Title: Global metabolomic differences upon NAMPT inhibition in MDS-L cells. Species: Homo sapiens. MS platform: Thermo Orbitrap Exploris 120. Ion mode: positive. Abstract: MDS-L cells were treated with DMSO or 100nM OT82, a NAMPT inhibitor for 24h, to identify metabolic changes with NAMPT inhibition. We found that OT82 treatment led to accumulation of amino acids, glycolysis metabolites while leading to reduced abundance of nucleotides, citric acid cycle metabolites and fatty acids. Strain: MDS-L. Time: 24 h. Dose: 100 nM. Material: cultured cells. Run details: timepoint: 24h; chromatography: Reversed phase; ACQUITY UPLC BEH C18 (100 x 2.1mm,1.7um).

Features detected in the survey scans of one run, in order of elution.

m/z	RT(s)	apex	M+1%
133.515	55	6.3e4	-
186.009	56	5.5e4	-
207.985	56	4.5e4	-
136.076	56	3.3e4	-
209.945	56	3.9e4	-
136.062	56	8.2e4	-
194.930	56	3.5e4	-
365.194	56	3.1e4	-
258.403	56	3.0e4	-
194.933	56	3.0e4	-
119.029	56	5.2e4	-
183.085	56	3.7e4	-
170.488	56	3.1e4	-
101.012	57	6.7e4	-
113.029	57	3.8e4	-
142.991	57	3.5e4	-
86.506	57	3.1e4	-
90.507	57	4.2e5	-
162.993	57	5.2e4	-
192.933	57	2.9e4	-
213.979	57	3.5e4	-
157.086	57	3.2e4	-
322.077	58	9.2e4	-
305.098	58	7.3e4	-
183.102	58	3.3e4	-
121.065	58	3.4e5	-
256.904	58	6.3e4	-
100.513	58	4.2e4	-
362.826	58	3.9e4	-
87.506	58	3.2e4	-
179.991	58	3.3e4	-
237.388	58	3.3e4	-
112.528	59	4.1e5	-
126.972	59	2.8e5	-
190.988	59	2.8e5	-
257.902	59	2.6e5	-
238.928	59	1.9e5	-
170.982	59	1.7e5	-
137.988	59	1.5e5	-
142.966	59	1.5e5	-
186.993	59	1.5e5	-
214.004	59	1.1e5	-
174.944	59	9.5e4	-
485.812	59	9.2e4	-
101.012	59	6.8e4	-
173.977	59	6.7e4	-
109.515	59	6.0e4	-
96.515	59	3.4e4	-
176.443	59	2.9e4	-
144.982	59	1.4e5	-
185.983	59	1.1e5	-
143.959	59	6.4e4	-
128.951	59	5.8e4	-
86.097	59	4.8e5	-
98.016	59	5.5e4	-
168.013	59	7.5e4	-
184.986	60	3.7e5	-
133.105	60	2.2e5	-
119.029	60	6.6e4	-
145.954	60	3.3e4	-
183.988	60	1.3e5	-
355.855	60	9.6e4	-
256.938	60	4.4e4	-
331.916	60	3.1e4	-
68.993	60	3.2e5	-
138.055	60	3.2e4	-
102.509	60	5.1e4	-
176.954	60	3.1e4	-
82.022	61	4.9e4	-
87.505	61	3.4e4	-
259.154	61	3.9e4	-
111.530	61	3.6e4	-
98.016	62	5.5e4	-
194.118	62	6.7e4	-
89.011	62	4.4e4	-
78.500	62	3.4e4	-
369.352	62	3.2e4	-
189.959	62	3.1e4	-
69.994	62	3.0e4	-
83.086	62	4.8e4	-
109.524	62	3.6e4	-
119.029	62	7.6e4	-
91.006	63	1.5e5	-
467.801	63	9.9e4	-
178.991	63	6.7e4	-
271.899	63	5.6e4	-
133.905	63	4.8e4	-
274.389	63	4.2e4	-
161.970	63	7.9e4	-
138.495	63	7.2e4	-
187.959	63	3.5e4	-
94.546	63	3.0e4	-
78.500	63	3.0e4	-
68.993	63	3.5e5	-
69.070	63	4.8e4	-
218.139	63	4.3e4	-
327.860	63	3.8e4	-
115.964	64	1.9e5	-
112.520	64	6.1e4	-
181.026	64	5.9e4	-
445.120	64	5.5e4	-
86.060	64	3.1e4	-
235.960	64	4.3e4	-
91.028	64	1.1e5	-
203.008	64	4.7e4	-
284.834	64	3.2e4	-
121.065	64	3.9e5	-
120.089	64	6.4e4	-
274.389	64	3.1e4	-
232.980	65	1.2e5	-
101.010	65	5.1e4	-
141.995	65	3.9e4	-
92.504	65	3.4e4	-
160.076	65	3.0e4	-
153.998	65	6.0e4	-
110.542	65	9.8e4	-
101.012	65	7.4e4	-
119.029	65	7.2e4	-
217.957	65	2.9e4	-
115.964	66	2.0e5	-
112.520	66	5.5e4	-
230.918	66	5.2e4	-
255.411	66	3.7e4	-
120.027	66	3.0e4	-
100.014	66	1.8e5	-
113.528	66	8.1e4	-
143.959	66	6.2e4	-
113.029	66	3.5e4	-
83.038	66	8.8e4	-
95.044	66	3.6e4	-
275.960	66	4.5e4	-
170.469	66	3.5e4	-
182.962	67	6.8e4	-
257.408	67	3.4e4	-
68.993	67	3.8e5	-
113.029	67	5.4e4	-
154.475	67	3.2e4	-
187.958	67	3.2e4	-
98.016	67	5.8e4	-
181.995	67	3.8e4	-
128.904	67	1.3e5	-
143.040	67	9.4e4	-
119.029	67	7.6e4	-
155.994	67	6.5e4	-
92.522	67	5.1e4	-
231.916	68	2.2e5	-
210.933	68	1.4e5	-
154.967	68	9.1e4	-
273.891	68	8.3e4	-
98.016	68	7.0e4	-
255.232	68	5.4e4	-
261.491	68	4.8e4	-
167.999	68	8.9e4	-
238.431	68	7.2e4	-
508.828	68	4.0e4	-
123.040	68	3.8e4	-
153.959	68	3.4e4	-
116.053	68	3.3e4	-
184.986	68	3.2e5	6
101.012	69	6.4e4	-
345.894	69	3.9e4	-
115.964	69	1.9e5	-
109.524	69	3.8e4	-
112.520	69	6.6e4	-
98.016	69	5.9e4	-
270.887	69	5.0e4	-
181.996	70	3.1e4	-
110.520	70	1.1e5	-
102.553	70	4.0e4	-
187.959	70	3.8e4	-
172.006	70	7.8e4	-
125.536	70	3.6e4	-
160.006	70	3.6e4	-
69.994	70	3.1e4	-
125.986	70	2.2e5	-
101.012	70	6.7e4	-
278.872	70	4.1e4	-
87.505	70	3.2e4	-
127.075	70	3.2e4	-
197.001	70	3.1e4	-
115.964	71	2.0e5	-
92.504	71	3.6e4	-
112.967	71	6.0e4	-
77.001	71	4.9e4	-
89.002	71	3.3e4	-
169.998	71	4.2e4	-
290.379	71	3.9e4	-
99.013	72	4.5e5	-
68.993	72	3.7e5	-
206.938	72	3.6e4	-
129.055	72	5.8e4	-
224.988	72	4.1e4	-
114.526	72	3.9e4	-
184.986	72	3.9e5	-
156.966	72	1.9e5	-
110.519	72	7.9e4	-
143.997	73	9.1e4	-
112.520	73	6.3e4	-
100.513	73	5.7e4	-
120.027	73	3.2e4	-
130.967	73	4.8e5	-
101.012	73	7.5e4	-
87.506	73	4.7e4	-
177.958	73	4.5e4	-
122.068	73	4.4e4	-
184.485	73	4.3e4	-
85.065	73	3.9e4	-
79.997	73	3.4e4	-
172.996	73	3.3e4	-
143.959	74	7.7e4	-
228.943	74	3.6e4	-
149.988	74	3.3e4	-
223.988	74	3.2e5	-
83.536	74	9.4e4	-
113.030	74	4.7e4	-
86.506	74	3.7e4	-
99.531	74	2.6e5	-
186.981	74	1.7e5	-
78.999	74	8.1e4	-
88.004	74	5.6e4	-
299.889	74	5.6e4	-
158.081	74	5.3e4	-
98.016	74	5.3e4	-
145.954	74	3.7e4	-
112.520	74	6.4e4	-
100.040	74	5.2e4	-
346.834	74	3.6e4	-
140.070	74	3.3e4	-
115.964	75	2.1e5	-
269.211	75	4.0e4	-
131.162	75	3.3e4	-
128.107	75	3.0e4	-
113.060	75	5.4e4	-
318.887	75	4.8e4	-
456.168	75	4.6e4	-
99.011	76	1.8e5	-
117.530	76	6.5e4	-
91.009	76	4.1e4	-
107.020	76	1.5e5	-
188.979	76	3.1e4	-
129.979	76	5.4e4	-
257.408	76	3.6e4	-
282.910	77	5.4e4	-
169.977	77	4.6e4	-
272.894	77	3.0e4	-
73.532	77	1.6e5	-
119.029	77	9.4e4	-
120.024	77	7.0e4	-
283.370	77	3.9e4	-
270.910	77	3.6e4	-
290.379	77	3.1e4	-
114.972	77	2.8e5	-
269.138	77	8.2e4	-
101.012	77	8.1e4	-
213.076	77	5.2e4	-
112.519	77	4.9e4	-
87.506	77	4.6e4	-
117.935	77	4.1e4	-
102.553	77	3.4e4	-
98.016	77	6.4e4	-
83.086	77	4.8e4	-
173.960	77	4.7e4	-
297.242	77	3.6e4	-
249.939	77	3.4e4	-
330.163	78	8.7e4	-
165.983	78	3.7e4	-
130.905	78	9.5e4	-
120.526	78	5.7e4	-
114.967	78	7.3e4	-
163.965	78	3.7e4	-
90.005	79	1.2e5	-
254.949	79	7.6e4	-
71.029	79	5.9e4	-
138.480	79	4.3e4	-
362.226	79	4.0e4	-
157.086	79	3.4e4	-
258.886	79	3.0e4	-
158.003	79	3.7e5	-
101.509	79	1.9e5	-
139.963	79	1.8e5	-
167.013	79	1.1e5	-
200.996	79	5.0e4	-
112.039	79	4.0e4	-
143.070	79	3.1e4	-
115.964	79	1.9e5	-
88.023	79	8.2e4	-
152.995	79	7.7e4	-
97.969	79	4.6e4	-
78.500	79	3.3e4	-
446.120	79	3.0e4	-
101.096	79	1.5e5	-
112.520	79	5.8e4	-
265.886	79	4.3e4	-
125.536	79	4.1e4	-
186.076	79	3.9e4	-
129.066	79	3.5e4	-
79.997	79	3.4e4	-
201.008	79	3.2e4	-
162.967	80	3.9e4	-
114.964	80	8.0e4	-
183.986	80	7.0e4	-
119.517	80	3.2e4	-
135.945	80	3.1e4	-
100.932	80	2.9e4	-
68.993	80	3.7e5	-
131.904	80	1.2e5	-
119.528	80	1.2e5	-
344.215	80	8.6e4	-
308.858	80	4.3e4	-
201.972	80	3.9e4	-
128.971	80	3.6e4	-
125.964	80	3.5e4	-
115.964	81	2.0e5	-
103.039	81	1.5e5	-
130.008	81	8.8e4	-
151.035	81	8.5e4	-
87.506	81	4.0e4	-
168.066	81	3.8e4	-
86.506	81	3.5e4	-
173.081	81	3.2e4	-
259.894	81	4.3e4	-
114.972	81	3.1e5	-
83.039	81	4.4e4	-
73.065	81	4.2e4	-
198.001	81	4.1e4	-
91.024	81	3.2e4	-
283.263	81	8.6e4	-
241.884	81	4.2e4	-
177.958	81	3.3e4	-
179.493	81	3.1e4	-
89.002	81	3.1e4	-
200.000	82	8.2e4	-
264.381	82	3.8e4	-
141.091	82	3.1e4	-
145.035	82	8.9e4	-
107.518	82	5.3e4	-
135.907	82	4.3e4	-
99.056	82	3.8e4	-
111.530	82	3.6e4	-
172.996	82	3.5e4	-
297.082	82	1.4e5	-
276.897	82	1.3e5	-
143.959	82	8.4e4	-
162.998	82	7.2e4	-
105.016	82	4.6e4	-
87.081	83	3.0e5	-
304.892	83	1.0e5	-
84.081	83	9.2e4	-
305.900	83	4.1e4	-
176.013	83	8.1e4	-
163.060	83	3.8e4	-
160.970	83	3.3e4	-
157.085	83	2.9e4	-
68.993	83	4.0e5	-
104.071	83	4.4e4	-
115.039	83	9.6e4	-
119.029	83	7.3e4	-
124.039	84	1.6e5	-
142.959	84	7.4e4	-
178.086	84	4.8e4	-
83.039	84	4.0e4	-
172.018	84	3.1e4	-
70.013	84	4.3e5	-
68.993	84	3.4e5	-
111.969	84	1.9e5	-
287.889	84	1.1e5	-
317.900	84	7.8e4	-
96.961	84	7.1e4	-
155.974	84	6.1e4	-
226.954	84	4.6e4	-
128.019	84	4.1e4	-
361.222	84	1.8e5	-
100.112	84	4.6e4	-
188.000	84	4.4e4	-
291.378	84	3.9e4	-
157.974	85	7.9e4	-
371.101	85	4.2e4	-
98.016	85	6.0e4	-
180.990	85	1.9e5	-
101.060	85	6.1e4	-
133.050	85	3.1e4	-
217.034	85	3.1e4	-
223.064	86	1.3e5	-
120.081	86	1.1e5	-
86.006	86	6.5e4	-
113.029	86	3.6e4	-
112.528	86	4.7e5	-
90.007	86	2.3e5	-
150.014	86	7.1e4	-
128.042	86	3.7e4	-
101.020	86	3.6e4	-
87.505	86	4.2e4	-
298.082	86	3.3e4	-
98.060	86	3.0e4	-
405.239	87	9.3e4	-
140.962	87	6.0e4	-
148.019	87	5.4e4	-
117.055	87	9.4e4	-
273.097	87	7.5e4	-
144.957	87	5.7e4	-
